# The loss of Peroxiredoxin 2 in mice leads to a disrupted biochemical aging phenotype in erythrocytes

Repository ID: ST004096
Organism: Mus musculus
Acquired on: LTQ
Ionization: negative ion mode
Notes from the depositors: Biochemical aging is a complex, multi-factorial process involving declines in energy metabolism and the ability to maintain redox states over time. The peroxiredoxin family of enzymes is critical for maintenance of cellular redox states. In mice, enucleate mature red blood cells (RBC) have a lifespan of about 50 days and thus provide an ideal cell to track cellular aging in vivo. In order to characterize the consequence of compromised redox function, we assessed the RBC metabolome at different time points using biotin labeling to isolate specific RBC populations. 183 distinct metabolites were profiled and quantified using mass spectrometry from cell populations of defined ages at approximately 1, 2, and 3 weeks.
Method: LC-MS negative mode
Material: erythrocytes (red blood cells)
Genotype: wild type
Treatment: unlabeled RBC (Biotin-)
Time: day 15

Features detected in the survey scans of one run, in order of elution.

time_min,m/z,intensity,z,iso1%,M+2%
0.68,392.5,1.1e4,-,-,-
0.68,298.8,1.1e4,-,-,-
0.68,415.7,9.5e3,-,-,-
0.68,731.4,9.4e3,-,-,-
0.68,421.7,9.4e3,-,-,-
0.68,782.7,8.0e3,-,-,-
0.68,175.1,5.7e3,-,-,-
0.68,470.6,1.3e4,-,-,-
0.68,546.5,1.3e4,-,-,-
0.68,688.3,1.3e4,-,-,-
0.68,474.0,1.3e4,-,-,-
0.68,262.9,1.3e4,-,-,-
0.68,696.2,1.2e4,-,-,-
0.68,674.3,1.2e4,-,-,-
0.68,563.7,1.2e4,-,-,-
0.68,554.4,1.2e4,-,-,-
0.68,256.7,1.2e4,-,-,-
0.68,653.7,1.2e4,-,-,-
0.68,505.6,1.2e4,-,-,-
0.68,351.6,1.1e4,-,-,-
0.68,785.9,1.1e4,-,-,-
0.68,681.6,1.0e4,-,-,-
0.68,851.5,1.0e4,-,-,-
0.68,340.6,1.0e4,-,-,-
0.68,881.4,1.0e4,-,-,-
0.68,529.7,1.0e4,-,-,-
0.68,717.4,1.0e4,-,-,-
0.68,733.3,9.5e3,-,-,-
0.68,608.5,9.3e3,-,-,-
0.68,920.7,9.0e3,-,-,-
0.68,792.7,9.0e3,-,-,-
0.68,744.3,7.8e3,-,-,-
0.68,342.5,6.9e3,-,-,-
0.68,866.5,6.3e3,-,-,-
0.68,384.1,5.7e3,-,-,-
0.69,660.3,1.3e4,-,-,-
0.69,548.7,1.3e4,-,-,-
0.69,649.4,1.3e4,-,-,-
0.69,509.4,1.2e4,-,-,-
0.69,839.5,1.2e4,-,-,-
0.69,580.6,1.2e4,-,-,-
0.69,763.9,1.1e4,-,-,-
0.69,630.9,1.1e4,-,-,-
0.69,116.1,1.1e4,-,-,-
0.69,632.0,1.1e4,-,-,-
0.69,498.6,1.1e4,-,-,-
0.69,588.8,1.1e4,-,-,-
0.69,784.6,1.0e4,-,-,-
0.69,625.5,1.0e4,-,-,-
0.69,586.9,8.9e3,-,-,-
0.69,745.3,7.7e3,-,-,-
0.69,679.7,7.5e3,-,-,-
0.69,757.0,7.4e3,-,-,-
0.69,779.1,6.7e3,-,-,-
0.69,136.1,6.0e3,-,-,-
0.70,445.5,1.3e4,-,-,-
0.70,603.0,1.3e4,-,-,-
0.70,623.9,1.3e4,-,-,-
0.70,724.3,1.3e4,-,-,-
0.70,890.6,1.2e4,-,-,-
0.70,739.5,1.2e4,-,-,-
0.70,754.3,1.2e4,-,-,-
0.70,539.7,1.2e4,-,-,-
0.70,658.1,1.2e4,-,-,-
0.70,664.1,1.2e4,-,-,-
0.70,793.6,1.2e4,-,-,-
0.70,884.1,1.2e4,-,-,-
0.70,833.8,1.1e4,-,-,-
0.70,541.6,1.1e4,-,-,-
0.70,716.6,1.1e4,-,-,-
0.70,789.2,1.1e4,1,81,-
0.70,668.6,1.0e4,-,-,-
0.70,283.8,9.9e3,-,-,-
0.70,781.2,9.8e3,-,-,-
0.70,742.8,9.7e3,-,-,-
0.70,691.8,9.3e3,-,-,-
0.70,728.5,8.0e3,-,-,-
0.70,865.0,7.9e3,-,-,-
0.70,846.3,5.9e3,-,-,-
0.71,769.7,1.3e4,-,-,-
0.71,675.3,1.2e4,-,-,-
0.71,856.2,1.2e4,-,-,-
0.71,681.0,1.2e4,-,-,-
0.71,750.4,1.2e4,1,76,-
0.71,741.6,1.2e4,-,-,-
0.71,660.9,1.2e4,-,-,-
0.71,692.6,1.2e4,-,-,-
0.71,168.2,1.1e4,-,-,-
0.71,641.2,1.1e4,-,-,-
0.71,532.0,1.1e4,-,-,-
0.71,596.6,1.1e4,-,-,-
0.71,624.6,1.1e4,-,-,-
0.71,561.7,1.1e4,-,-,-
0.71,653.0,1.0e4,-,-,-
0.71,871.9,1.0e4,-,-,-
0.71,814.6,1.0e4,-,-,-
0.71,703.4,9.9e3,-,-,-
0.71,820.6,9.9e3,-,-,-
0.71,669.5,8.5e3,-,-,-
0.71,929.2,7.7e3,-,-,-
0.71,770.3,7.3e3,-,-,-
0.71,808.5,7.1e3,-,-,-
0.71,389.7,6.5e3,-,-,-
0.71,290.0,6.0e3,-,-,-
0.71,799.4,1.2e4,-,-,-
0.71,835.6,1.2e4,-,-,-
0.71,652.5,1.2e4,-,-,-
0.71,856.9,1.2e4,-,-,-
0.71,506.9,1.2e4,-,-,-
0.71,541.9,1.2e4,-,-,-
0.71,618.4,1.2e4,-,-,-
0.71,858.8,1.2e4,1,76,-
0.71,535.6,1.1e4,-,-,-
0.71,382.1,1.1e4,-,-,-
0.71,898.3,1.1e4,-,-,-
0.71,398.2,1.1e4,-,-,-
0.71,147.1,1.0e4,-,-,-
0.71,636.3,1.0e4,-,-,-
0.71,247.9,9.7e3,-,-,-
0.71,667.7,9.3e3,-,-,-
0.71,826.3,9.3e3,-,-,-
0.71,768.7,7.7e3,-,-,-
0.71,761.7,7.6e3,-,-,-
0.71,875.9,7.3e3,-,-,-
0.72,855.3,1.2e4,-,-,-
0.72,496.7,1.2e4,-,-,-
0.72,752.3,1.1e4,-,-,-
0.72,696.6,1.1e4,-,-,-
0.72,616.8,1.1e4,-,-,-
0.72,108.1,1.1e4,-,-,-
0.72,686.7,1.1e4,-,-,-
0.72,700.2,1.1e4,-,-,-
0.72,590.2,1.1e4,-,-,-
0.72,845.6,1.1e4,-,-,-
0.72,816.0,1.0e4,-,-,-
0.72,672.5,9.8e3,-,-,-
0.72,804.7,9.1e3,-,-,-
0.72,676.7,9.0e3,-,-,-
0.72,873.9,8.0e3,-,-,-
0.72,514.0,7.9e3,-,-,-
0.73,817.0,1.3e4,-,-,-
0.73,482.1,1.1e4,-,-,-
0.73,705.6,7.1e3,-,-,-
0.73,349.0,5.2e3,-,-,-
0.74,128.2,1.0e4,-,-,-
0.74,361.8,6.2e3,-,-,-
0.74,241.2,5.2e3,-,-,-
0.75,257.1,6.6e3,-,-,-
0.75,323.4,5.6e3,-,-,-
0.75,580.2,3.2e3,-,-,-
0.75,216.1,2.0e3,-,-,-
0.76,249.1,8.2e3,-,-,-
0.76,429.2,6.9e3,-,-,-
0.76,342.0,3.6e3,-,-,-
0.76,239.1,2.2e3,-,-,-
0.76,490.9,1.7e3,-,-,-
0.76,340.0,1.5e3,-,-,-
0.76,336.8,1.3e3,-,-,-
0.76,220.1,7.1e3,-,-,-
0.76,377.1,5.2e3,1,35,-
0.76,293.3,4.1e3,-,-,-
0.76,221.2,3.4e3,-,-,-
0.76,205.0,2.4e3,-,-,-
0.76,443.1,2.4e3,-,-,-
0.76,218.3,2.2e3,-,-,-
0.76,417.8,1.7e3,-,-,-
0.76,235.2,1.6e3,-,-,-
0.77,154.1,1.0e4,-,-,-
0.77,401.1,2.9e3,-,-,-
0.77,339.1,2.5e3,-,-,-
0.77,613.8,2.5e3,-,-,-
0.77,386.5,1.2e3,-,-,-
0.77,296.2,1.1e3,-,-,-
0.77,236.1,1.0e3,-,-,-
0.78,104.2,1.2e4,-,-,-
0.78,152.9,1.1e4,-,-,-
0.78,148.3,1.0e4,-,-,-
0.78,214.2,7.5e3,-,-,-
0.78,409.2,7.1e3,1,28,-
0.78,364.2,6.2e3,-,-,-
0.78,118.2,5.6e3,-,-,-
0.78,155.1,5.5e3,-,-,-
0.78,338.0,5.4e3,-,-,-
0.78,209.0,5.2e3,-,-,-
0.78,177.1,5.0e3,-,-,-
0.78,661.8,4.5e3,-,-,-
0.78,181.1,4.4e3,-,-,-
0.78,200.2,4.2e3,-,-,-
0.78,141.2,4.2e3,-,-,-
0.78,142.2,3.8e3,-,-,-
0.78,126.2,3.8e3,-,-,-
0.78,304.1,3.3e3,-,-,-
0.78,176.2,3.3e3,-,-,-
0.78,202.1,3.3e3,-,-,-
0.78,191.1,3.2e3,-,-,-
0.78,300.9,3.2e3,-,-,-
0.78,217.9,2.9e3,-,-,-
0.78,195.1,2.9e3,-,-,-
0.78,351.3,2.9e3,-,-,-
0.78,363.3,2.3e3,-,-,-
0.78,110.2,1.7e3,-,-,-
0.78,774.6,9.3e2,-,-,-
0.79,114.2,9.5e3,-,-,-
0.79,277.2,8.5e3,1,25,26
0.79,338.2,6.3e3,-,-,-
0.79,501.3,6.1e3,1,16,-
0.79,281.3,4.7e3,-,-,-
0.79,217.1,2.3e3,-,-,-
0.79,238.2,1.7e3,-,-,-
0.79,653.0,1.5e3,-,-,-
0.79,423.2,1.1e3,-,-,-
0.79,207.8,1.3e4,-,-,-
0.79,316.5,3.2e3,-,-,-
0.79,333.5,2.3e3,-,-,-
0.79,445.4,1.5e3,-,-,-
0.79,468.1,1.4e3,-,-,-
0.79,429.7,1.1e3,-,-,-
0.80,253.2,1.1e4,-,-,-
0.80,207.1,3.0e3,-,-,-
0.80,368.1,2.8e3,-,-,-
0.80,365.2,1.5e3,-,-,-
0.80,322.4,1.3e3,-,-,-
0.81,283.3,9.4e3,-,-,-
0.81,204.1,2.2e3,-,-,-
0.81,384.1,2.2e3,-,-,-
0.82,330.0,4.5e3,-,-,-
0.82,212.1,3.5e3,-,-,-
0.82,264.1,3.1e3,-,-,-
0.82,575.1,2.5e3,1,22,-
0.82,391.7,1.3e3,-,-,-
0.82,295.3,1.1e3,-,-,-
0.82,351.1,2.2e3,-,-,-
0.82,479.2,1.9e3,-,-,-
0.82,327.2,1.9e3,-,-,-
0.82,289.1,1.7e3,-,-,-
0.82,535.1,1.3e3,-,-,-
0.82,402.1,1.2e3,-,-,-
0.82,300.2,9.7e2,-,-,-
0.82,280.3,9.3e2,-,-,-
0.83,273.8,8.9e3,-,-,-
0.83,244.1,5.3e3,-,-,-
0.83,276.0,4.4e3,-,-,-
0.83,243.1,4.3e3,-,-,-
0.83,312.9,3.0e3,-,-,-
0.83,274.9,3.0e3,-,-,-
0.83,330.5,2.6e3,-,-,-
0.83,326.2,1.8e3,-,-,-
0.83,285.2,1.3e3,-,-,-
0.83,686.0,1.1e3,1,64,-
0.84,113.1,1.2e4,-,-,-
0.84,325.5,1.6e3,-,-,-
0.84,272.4,1.4e3,-,-,-
0.84,366.1,1.2e3,-,-,-
0.85,524.2,1.0e3,-,-,-
0.86,297.3,2.3e3,-,-,-
0.90,288.1,3.2e3,-,-,-
0.90,344.7,1.3e3,-,-,-
0.90,298.4,9.8e2,-,-,-
0.90,321.7,9.1e2,-,-,-
0.91,643.1,2.7e3,-,-,-
0.91,282.5,2.1e3,-,-,-
0.91,328.3,1.5e3,-,-,-
0.92,111.2,2.9e3,-,-,-
0.92,366.5,1.4e3,1,20,-
0.92,379.9,9.2e2,-,-,-
0.93,543.8,2.6e3,-,-,-
0.93,482.3,9.4e2,-,-,-
0.94,329.4,1.4e3,-,-,-
0.94,296.2,1.3e3,-,-,-
0.94,466.1,9.1e2,-,-,-
0.94,202.1,3.8e3,-,-,-
0.94,262.4,1.3e3,-,-,-
0.94,235.3,1.2e3,-,-,-
0.95,263.3,4.5e3,-,-,-
0.95,247.9,3.0e3,-,-,-
0.95,196.1,3.0e3,-,-,-
0.95,347.8,2.2e3,-,-,-
0.95,536.2,9.4e2,1,42,-
0.96,466.9,1.6e3,-,-,-
0.96,338.6,1.0e3,-,-,-
0.96,357.8,9.2e2,-,-,-
0.97,301.3,9.6e2,-,-,-
0.97,224.1,2.9e3,-,-,-
0.98,362.9,1.0e3,-,-,-
1.00,804.2,1.3e3,1,54,-
1.01,350.2,9.3e2,-,-,-
1.02,127.1,8.6e3,-,-,-
1.04,260.0,9.5e2,-,-,-
1.04,364.1,5.0e3,-,-,-
1.04,320.3,3.4e3,1,25,26
1.04,140.1,3.1e3,-,-,-
1.04,160.3,3.1e3,-,-,-
1.04,250.3,2.0e3,-,-,-
1.04,272.7,1.6e3,-,-,-
1.04,328.6,1.3e3,-,-,-
1.04,315.5,1.1e3,-,-,-
1.05,109.2,8.6e3,-,-,-
1.05,244.3,2.9e3,-,-,-
1.05,156.2,2.7e3,-,-,-
1.05,233.1,1.9e3,-,-,-
1.05,299.3,1.6e3,-,-,-
1.05,239.1,1.5e3,-,-,-
1.05,379.7,1.1e3,-,-,-
1.05,327.6,1.0e3,-,-,-
1.06,201.1,3.0e3,-,-,-
1.06,344.7,1.1e3,-,-,-
1.06,258.2,9.3e2,-,-,-
1.07,350.6,9.2e2,-,-,-
1.08,224.1,3.8e3,-,-,-
1.08,434.1,1.9e3,-,-,-
1.08,259.0,1.6e3,-,-,-
1.08,365.2,9.6e2,-,-,-
1.09,363.6,1.5e3,-,-,-
1.09,264.1,1.2e3,-,-,-
1.09,287.4,9.8e2,-,-,-
1.10,251.1,1.7e3,-,-,-
1.10,326.8,1.3e3,-,-,-
1.10,278.2,1.2e3,-,-,-
1.10,167.1,7.6e3,-,-,-
1.10,211.1,3.5e3,-,-,-
1.10,196.3,3.4e3,-,-,-
1.10,338.1,2.9e3,-,-,-
1.10,235.1,2.7e3,-,-,-
1.10,302.1,2.5e3,-,-,-
1.10,274.7,1.2e3,-,-,-
1.10,334.6,1.1e3,-,-,-
1.10,340.2,9.1e2,-,-,-
1.11,302.9,1.2e4,1,19,15
1.11,197.0,1.0e4,-,-,-
1.11,198.1,2.9e3,-,-,-
1.11,160.2,2.0e3,-,-,-
1.11,252.3,1.6e3,-,-,-
1.11,514.9,1.2e3,1,29,-
1.11,631.2,1.2e3,-,-,-
1.11,331.5,1.0e3,-,-,-
1.12,148.3,6.4e3,-,-,-
1.12,341.1,2.5e3,1,19,-
1.12,250.7,2.3e3,-,-,-
1.12,325.1,2.1e3,-,-,-
1.12,663.0,1.2e3,-,-,-
1.12,301.1,1.1e3,-,-,-
1.13,339.2,1.1e3,-,-,-
1.13,351.4,9.6e2,-,-,-
1.14,295.3,1.0e3,-,-,-
1.16,423.0,1.3e3,-,-,-
1.16,287.6,9.8e2,-,-,-
1.16,300.9,9.2e2,-,-,-
1.17,328.4,9.8e2,-,-,-
1.17,373.3,9.2e2,-,-,-
1.18,150.2,1.1e4,-,-,-
1.18,260.9,2.0e3,-,-,-
1.19,120.4,4.4e3,-,-,-
1.19,351.1,1.2e3,-,-,-
1.22,623.9,1.9e3,1,37,21
1.22,268.1,1.1e3,-,-,-
1.23,144.3,4.2e3,-,-,-
1.23,355.0,1.3e3,-,-,-
1.23,204.2,1.2e3,-,-,-
1.23,363.2,1.0e3,-,-,-
1.24,320.3,3.8e3,-,-,-
1.24,306.1,1.2e3,-,-,-
1.25,293.2,1.3e3,-,-,-
1.25,308.9,1.1e3,-,-,-
1.25,566.2,1.0e3,-,-,-
1.26,180.1,3.4e3,-,-,-
1.26,234.9,1.9e3,-,-,-
1.27,326.2,1.4e3,-,-,-
1.27,344.5,9.8e2,-,-,-
1.29,206.2,1.3e3,-,-,-
1.30,396.8,1.5e3,1,35,-
1.30,533.1,1.0e3,1,49,-
1.32,697.8,2.9e3,-,-,-
1.32,540.2,2.6e3,-,-,-
1.32,694.2,1.3e3,-,-,-
1.33,274.2,8.6e3,1,17,7
1.33,993.6,2.2e3,-,-,-
1.33,699.7,1.4e3,-,-,-
1.33,237.1,1.4e3,-,-,-
1.33,683.8,1.1e3,-,-,-
1.33,348.2,1.1e3,-,-,-
1.33,236.2,2.2e3,-,-,-
1.34,244.2,1.5e3,-,-,-
1.35,245.0,2.0e3,-,-,-
1.35,226.3,1.0e3,-,-,-
1.36,328.7,1.3e3,-,-,-
1.36,314.3,1.2e3,-,-,-
1.37,277.9,8.1e3,1,22,-
1.37,309.1,2.0e3,1,24,-
1.38,466.0,2.7e3,1,23,17
1.39,222.9,4.9e3,-,-,-
1.39,120.3,4.3e3,-,-,-
1.40,436.9,2.6e3,1,30,-
1.40,402.2,2.3e3,1,30,18
1.40,282.6,2.3e3,-,-,-
1.40,373.4,1.5e3,1,27,-
1.40,316.0,1.3e3,-,-,-
1.40,267.0,4.5e3,1,20,-
1.40,178.3,4.4e3,-,-,-
1.40,193.2,3.2e3,-,-,-
1.40,266.3,2.1e3,-,-,-
